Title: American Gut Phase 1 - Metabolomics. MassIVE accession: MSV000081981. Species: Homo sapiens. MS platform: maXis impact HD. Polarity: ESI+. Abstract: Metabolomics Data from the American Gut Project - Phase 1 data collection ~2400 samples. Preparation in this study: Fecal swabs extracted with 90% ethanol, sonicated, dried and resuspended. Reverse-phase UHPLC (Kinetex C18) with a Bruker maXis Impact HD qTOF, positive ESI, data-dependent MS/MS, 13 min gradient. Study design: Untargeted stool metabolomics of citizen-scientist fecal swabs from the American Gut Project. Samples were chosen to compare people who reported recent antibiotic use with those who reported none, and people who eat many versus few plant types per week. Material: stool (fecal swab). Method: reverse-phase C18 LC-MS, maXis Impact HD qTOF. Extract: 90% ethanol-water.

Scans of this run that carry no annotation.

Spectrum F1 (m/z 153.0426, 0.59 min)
- ABUNDANT (> 30 %): 153.0412
- LESS ABUNDANT (5–30 %): 89.0585; 90.0679; 105.0198; 110.0318; 118.0275; 129.0302; 134.9415; 138.0418; 143.9743

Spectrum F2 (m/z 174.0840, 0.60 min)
- ABUNDANT (> 30 %): 84.0801; 126.0764; 130.0895; 132.0024; 144.1184; 148.1171; 150.0134

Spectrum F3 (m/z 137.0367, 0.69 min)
- ABUNDANT (> 30 %): 110.0350; 121.0411; 121.0666

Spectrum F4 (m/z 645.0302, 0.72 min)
- ABUNDANT (> 30 %): 380.8475; 427.9310; 464.0597; 470.8885; 546.9007; 560.6353; 571.7299; 596.9581; 642.0470; 643.1113

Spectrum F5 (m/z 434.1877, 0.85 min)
- ABUNDANT (> 30 %): 434.1877
- LESS ABUNDANT (5–30 %): 151.0815; 166.0861; 201.0684; 203.0641; 257.2007; 349.8456; 374.1656; 387.8456; 432.6593

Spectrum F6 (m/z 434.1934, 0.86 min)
- ABUNDANT (> 30 %): 434.1898
- LESS ABUNDANT (5–30 %): 127.0881; 159.0561; 165.1035; 169.0202; 169.0939; 246.9916; 323.1605; 393.2965; 409.1889

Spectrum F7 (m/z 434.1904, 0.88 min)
- ABUNDANT (> 30 %): 434.1872
- LESS ABUNDANT (5–30 %): 142.1327; 168.1116; 169.0979; 236.8574; 237.1798; 272.1376; 301.1696; 306.1303; 416.1817

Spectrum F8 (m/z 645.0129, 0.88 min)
- ABUNDANT (> 30 %): 342.8843; 356.8500; 405.0133; 445.0342; 645.0100
- LESS ABUNDANT (5–30 %): 221.0238; 407.0342; 552.8992; 561.9994; 577.8597

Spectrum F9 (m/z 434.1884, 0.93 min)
- ABUNDANT (> 30 %): 434.1879
- LESS ABUNDANT (5–30 %): 155.1190; 169.0988; 201.0654; 232.8744; 347.1280; 354.9897; 369.7780; 400.9512; 411.2644

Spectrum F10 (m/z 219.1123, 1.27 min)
- ABUNDANT (> 30 %): 217.1056; 219.1106
- LESS ABUNDANT (5–30 %): 125.9897; 154.9388; 169.0762; 175.1477; 178.0157; 182.0352; 199.9463; 214.9348

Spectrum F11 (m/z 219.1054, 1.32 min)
- ABUNDANT (> 30 %): 84.0826; 184.1046; 199.0552; 200.0974; 208.8837; 217.1004; 219.1082
- LESS ABUNDANT (5–30 %): 154.9666; 177.0043; 194.9394

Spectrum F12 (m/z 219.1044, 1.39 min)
- ABUNDANT (> 30 %): 217.1050
- LESS ABUNDANT (5–30 %): 85.0617; 90.9772; 148.0584; 173.0452; 192.8605; 193.2179; 197.0281
